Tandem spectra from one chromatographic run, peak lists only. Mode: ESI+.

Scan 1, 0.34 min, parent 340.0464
m/z:71.0350; height:104 | m/z:73.0316; height:57 | m/z:88.0596; height:101 | m/z:90.0576; height:64 | m/z:105.0863; height:23 | m/z:177.0353; height:305
m/z:179.0319; height:999 | m/z:181.0282; height:333 | m/z:232.0345; height:55 | m/z:234.0291; height:37 | m/z:285.0376; height:53 | m/z:287.0278; height:84

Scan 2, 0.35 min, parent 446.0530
m/z:88.0639; height:58 | m/z:177.0427; height:542 | m/z:179.0395; height:999 | m/z:181.0374; height:178 | m/z:196.0674; height:38 | m/z:230.0456; height:57
m/z:232.0417; height:119 | m/z:234.0413; height:64 | m/z:283.0494; height:130 | m/z:285.0467; height:480 | m/z:287.0449; height:310 | m/z:336.0539; height:47
m/z:338.0489; height:360 | m/z:339.0490; height:49 | m/z:340.0472; height:437 | m/z:391.0517; height:39 | m/z:393.0510; height:66 | m/z:446.0525; height:70

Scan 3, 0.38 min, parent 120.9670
m/z:61.0407; height:675 | m/z:61.0640; height:548 | m/z:79.9877; height:999

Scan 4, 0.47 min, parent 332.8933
m/z:136.9398; height:999 | m/z:234.9169; height:675 | m/z:235.0151; height:45 | m/z:251.1080; height:23 | m/z:272.9462; height:37 | m/z:332.8937; height:160

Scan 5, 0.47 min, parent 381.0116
m/z:136.9432; height:111 | m/z:160.9000; height:72 | m/z:176.8841; height:36 | m/z:201.0301; height:91 | m/z:217.0008; height:999 | m/z:218.9548; height:40
m/z:239.0001; height:83 | m/z:277.1325; height:44 | m/z:282.8853; height:45 | m/z:290.9895; height:46 | m/z:298.9238; height:69 | m/z:299.0080; height:172
m/z:303.0243; height:35 | m/z:321.0123; height:36 | m/z:321.0907; height:36 | m/z:347.0116; height:256 | m/z:364.0306; height:38 | m/z:381.0077; height:394

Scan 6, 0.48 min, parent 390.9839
m/z:112.8960; height:50 | m/z:181.0639; height:48 | m/z:207.0447; height:97 | m/z:225.0553; height:119 | m/z:243.0631; height:27 | m/z:251.0351; height:58
m/z:269.0456; height:127 | m/z:287.0573; height:212 | m/z:292.8765; height:62 | m/z:331.0453; height:999 | m/z:374.2445; height:29 | m/z:390.9793; height:90

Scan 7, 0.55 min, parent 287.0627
m/z:57.0722; height:47 | m/z:60.0648; height:57 | m/z:116.0534; height:39 | m/z:120.9674; height:172 | m/z:122.9628; height:46 | m/z:185.0950; height:128
m/z:195.0963; height:88 | m/z:200.1052; height:59 | m/z:201.0606; height:74 | m/z:202.0594; height:337 | m/z:205.0587; height:453 | m/z:209.0961; height:212
m/z:227.1109; height:87 | m/z:227.1292; height:79 | m/z:227.1603; height:47 | m/z:245.1298; height:131 | m/z:252.1962; height:50 | m/z:287.0645; height:999

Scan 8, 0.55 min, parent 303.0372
m/z:98.9751; height:119 | m/z:136.9397; height:602 | m/z:183.0678; height:531 | m/z:199.0256; height:23 | m/z:201.0784; height:233 | m/z:205.0577; height:99
m/z:220.9432; height:28 | m/z:221.0341; height:999 | m/z:243.0937; height:310 | m/z:243.1229; height:51 | m/z:243.1299; height:59 | m/z:258.9364; height:44
m/z:261.1349; height:35 | m/z:303.0333; height:698

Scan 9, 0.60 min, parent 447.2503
m/z:59.0630; height:999 | m/z:60.0663; height:134 | m/z:105.0677; height:75 | m/z:133.0997; height:34 | m/z:183.0718; height:90 | m/z:226.0764; height:88
m/z:253.1038; height:94 | m/z:272.2237; height:24 | m/z:349.1685; height:27 | m/z:387.2056; height:116 | m/z:429.3379; height:91 | m/z:430.1831; height:107
m/z:430.2012; height:244

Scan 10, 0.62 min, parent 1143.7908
m/z:376.2596; height:531 | m/z:393.2865; height:999 | m/z:751.5116; height:296 | m/z:768.5365; height:768 | m/z:1143.7889; height:192

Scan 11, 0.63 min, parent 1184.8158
m/z:376.2605; height:34 | m/z:393.2902; height:28 | m/z:434.3130; height:999 | m/z:809.5605; height:353 | m/z:1184.8123; height:138

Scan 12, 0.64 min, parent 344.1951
m/z:59.0631; height:693 | m/z:85.0304; height:213 | m/z:98.9829; height:60 | m/z:152.0622; height:78 | m/z:174.9873; height:107 | m/z:183.0691; height:112
m/z:201.0488; height:64 | m/z:201.0592; height:174 | m/z:215.0249; height:80 | m/z:233.0442; height:66 | m/z:243.0923; height:69 | m/z:251.0002; height:73
m/z:285.2082; height:111 | m/z:286.1474; height:488 | m/z:327.0098; height:104 | m/z:327.0796; height:999 | m/z:327.2083; height:208 | m/z:344.1980; height:562

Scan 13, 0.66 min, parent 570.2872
m/z:116.9676; height:137 | m/z:134.9782; height:20 | m/z:152.9865; height:23 | m/z:195.0355; height:960 | m/z:376.2583; height:39 | m/z:570.2809; height:999

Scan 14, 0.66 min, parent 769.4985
m/z:376.2596; height:999 | m/z:377.2632; height:985 | m/z:393.2861; height:552 | m/z:394.2895; height:579 | m/z:752.5116; height:176

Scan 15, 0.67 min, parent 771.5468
m/z:376.2579; height:421 | m/z:377.0496; height:23 | m/z:377.2606; height:999 | m/z:378.2622; height:847 | m/z:379.2683; height:388 | m/z:393.2845; height:177
m/z:394.2878; height:402 | m/z:395.2901; height:413 | m/z:396.2936; height:195 | m/z:754.5158; height:171 | m/z:754.5553; height:21 | m/z:771.5511; height:329

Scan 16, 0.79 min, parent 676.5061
m/z:59.0512; height:15 | m/z:117.0912; height:28 | m/z:118.0945; height:10 | m/z:175.1302; height:35 | m/z:176.1350; height:20 | m/z:177.1392; height:10
m/z:234.1797; height:15 | m/z:235.1825; height:11 | m/z:291.2079; height:14 | m/z:292.2181; height:16 | m/z:293.2234; height:11 | m/z:557.1640; height:13
m/z:616.1761; height:315 | m/z:658.4897; height:16 | m/z:659.4824; height:181 | m/z:659.5366; height:11 | m/z:674.3721; height:11 | m/z:676.5110; height:999

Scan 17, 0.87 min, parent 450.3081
m/z:59.0634; height:84 | m/z:100.1147; height:15 | m/z:308.2046; height:13 | m/z:337.0320; height:11 | m/z:338.0269; height:14 | m/z:389.9892; height:22
m/z:391.1765; height:15 | m/z:392.2539; height:30 | m/z:394.0886; height:51 | m/z:409.1757; height:107 | m/z:415.3213; height:45 | m/z:432.3540; height:15
m/z:432.8855; height:19 | m/z:433.1510; height:110 | m/z:433.2183; height:28 | m/z:433.3043; height:16 | m/z:433.3317; height:23 | m/z:450.3042; height:999

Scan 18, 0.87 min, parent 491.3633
m/z:100.1135; height:46 | m/z:195.0356; height:37 | m/z:207.1118; height:45 | m/z:224.1386; height:28 | m/z:281.0097; height:41 | m/z:308.2010; height:298
m/z:368.9954; height:27 | m/z:374.2409; height:226 | m/z:374.2702; height:21 | m/z:387.0110; height:20 | m/z:390.2412; height:16 | m/z:391.0222; height:41
m/z:392.2563; height:650 | m/z:405.9717; height:25 | m/z:430.9839; height:34 | m/z:447.0047; height:39 | m/z:473.3076; height:18 | m/z:491.3595; height:999

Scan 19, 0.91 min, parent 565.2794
m/z:59.0624; height:48 | m/z:195.0351; height:57 | m/z:371.0524; height:110 | m/z:383.9601; height:11 | m/z:384.9662; height:14 | m/z:391.1086; height:11
m/z:393.0991; height:8 | m/z:444.9646; height:9 | m/z:444.9878; height:28 | m/z:449.1243; height:9 | m/z:449.1484; height:43 | m/z:451.1568; height:12
m/z:505.1456; height:9 | m/z:505.3182; height:20 | m/z:505.3391; height:9 | m/z:509.2147; height:138 | m/z:529.3398; height:13 | m/z:565.2791; height:999

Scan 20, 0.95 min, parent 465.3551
m/z:59.0618; height:479 | m/z:195.0389; height:241 | m/z:329.2374; height:90 | m/z:349.1211; height:92 | m/z:354.1945; height:93 | m/z:385.2982; height:771
m/z:392.2416; height:98 | m/z:401.3388; height:165 | m/z:401.3558; height:99 | m/z:404.9665; height:149 | m/z:404.9860; height:128 | m/z:405.1817; height:99
m/z:429.3537; height:170 | m/z:430.3506; height:102 | m/z:447.3396; height:452 | m/z:448.2051; height:657 | m/z:448.2562; height:139 | m/z:465.3503; height:999

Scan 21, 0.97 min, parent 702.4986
m/z:87.0452; height:35 | m/z:117.0937; height:13 | m/z:163.0755; height:128 | m/z:175.1309; height:22 | m/z:203.1245; height:28 | m/z:233.1713; height:12
m/z:319.2065; height:19 | m/z:343.1576; height:110 | m/z:360.1847; height:70 | m/z:360.2077; height:14 | m/z:377.2485; height:20 | m/z:503.2924; height:18
m/z:605.3939; height:8 | m/z:605.4305; height:13 | m/z:622.3950; height:8 | m/z:685.4585; height:66 | m/z:685.4822; height:79 | m/z:702.4994; height:999

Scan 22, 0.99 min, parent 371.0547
m/z:57.0773; height:78 | m/z:59.0619; height:283 | m/z:116.9674; height:67 | m/z:129.0538; height:94 | m/z:175.0157; height:350 | m/z:195.0365; height:551
m/z:232.9804; height:63 | m/z:259.0707; height:67 | m/z:268.2628; height:999 | m/z:315.1257; height:330 | m/z:354.0108; height:156 | m/z:371.0565; height:393

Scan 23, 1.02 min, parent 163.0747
m/z:51.0272; height:60 | m/z:53.0403; height:21 | m/z:77.0402; height:541 | m/z:104.9932; height:43 | m/z:105.0339; height:822 | m/z:107.0750; height:29
m/z:163.0781; height:999

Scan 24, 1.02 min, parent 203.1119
m/z:59.0595; height:52 | m/z:82.9985; height:999 | m/z:84.9918; height:62 | m/z:101.0073; height:962 | m/z:101.0176; height:284 | m/z:101.9747; height:45
m/z:117.0770; height:97 | m/z:119.0167; height:184 | m/z:125.0835; height:226 | m/z:143.0217; height:472 | m/z:143.0562; height:995 | m/z:143.0692; height:259
m/z:155.0841; height:293 | m/z:161.0380; height:142 | m/z:161.0676; height:285 | m/z:161.1007; height:85 | m/z:167.0863; height:116 | m/z:185.0902; height:92

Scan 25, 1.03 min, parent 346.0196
m/z:59.0619; height:43 | m/z:98.9862; height:20 | m/z:99.0949; height:18 | m/z:113.1050; height:28 | m/z:115.1246; height:50 | m/z:141.1053; height:28
m/z:143.0128; height:19 | m/z:171.0187; height:23 | m/z:172.9865; height:19 | m/z:194.0292; height:25 | m/z:196.0378; height:33 | m/z:214.0564; height:34
m/z:240.0277; height:20 | m/z:258.0365; height:53 | m/z:284.0192; height:143 | m/z:302.0293; height:264 | m/z:328.0014; height:31 | m/z:346.0176; height:999

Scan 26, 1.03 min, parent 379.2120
m/z:59.0606; height:295 | m/z:149.0223; height:308 | m/z:154.9314; height:212 | m/z:172.9491; height:224 | m/z:195.0427; height:535 | m/z:196.9380; height:329
m/z:201.1036; height:181 | m/z:214.9492; height:999 | m/z:214.9608; height:861 | m/z:256.9689; height:512 | m/z:257.0047; height:410 | m/z:258.9507; height:480
m/z:258.9721; height:715 | m/z:260.9547; height:275 | m/z:280.0965; height:748 | m/z:318.9933; height:152 | m/z:362.2865; height:162 | m/z:379.2082; height:498

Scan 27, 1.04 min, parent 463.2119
m/z:59.0627; height:322 | m/z:88.0749; height:54 | m/z:116.9694; height:7 | m/z:194.9412; height:9 | m/z:227.0185; height:29 | m/z:298.9525; height:11
m/z:342.0148; height:24 | m/z:342.9917; height:47 | m/z:365.1281; height:153 | m/z:376.2537; height:137 | m/z:376.2730; height:50 | m/z:376.2812; height:25
m/z:381.1014; height:25 | m/z:381.1138; height:63 | m/z:445.0582; height:27 | m/z:463.2101; height:999

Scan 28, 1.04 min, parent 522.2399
m/z:105.0691; height:32 | m/z:260.9906; height:60 | m/z:261.0035; height:34 | m/z:265.1066; height:33 | m/z:337.0233; height:156 | m/z:385.1701; height:50
m/z:393.0872; height:437 | m/z:449.1498; height:999 | m/z:479.2384; height:20 | m/z:505.2052; height:85 | m/z:505.2260; height:82 | m/z:522.2363; height:151

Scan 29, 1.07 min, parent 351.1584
m/z:133.0297; height:58 | m/z:166.1291; height:28 | m/z:193.0626; height:677 | m/z:193.0992; height:30 | m/z:207.0857; height:62 | m/z:215.0806; height:32
m/z:221.0654; height:43 | m/z:221.0923; height:75 | m/z:231.0770; height:208 | m/z:233.0634; height:227 | m/z:249.1049; height:80 | m/z:259.0719; height:242
m/z:263.1011; height:35 | m/z:277.0863; height:999 | m/z:293.0090; height:95 | m/z:317.0515; height:38 | m/z:334.2481; height:39 | m/z:351.1594; height:472

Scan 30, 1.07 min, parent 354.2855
m/z:59.0575; height:179 | m/z:100.1132; height:52 | m/z:101.1030; height:82 | m/z:103.0748; height:225 | m/z:105.9760; height:51 | m/z:175.1333; height:288
m/z:232.9801; height:101 | m/z:233.9826; height:79 | m/z:250.9974; height:58 | m/z:251.0110; height:51 | m/z:273.2689; height:81 | m/z:294.0073; height:38
m/z:295.1191; height:38 | m/z:310.0181; height:104 | m/z:319.2432; height:154 | m/z:337.2214; height:108 | m/z:337.2674; height:81 | m/z:354.2841; height:999

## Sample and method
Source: Homo sapiens
Clinical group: bipolar disorder (type I)
Material: fasted plasma
Method: positive mode QTOF
Study: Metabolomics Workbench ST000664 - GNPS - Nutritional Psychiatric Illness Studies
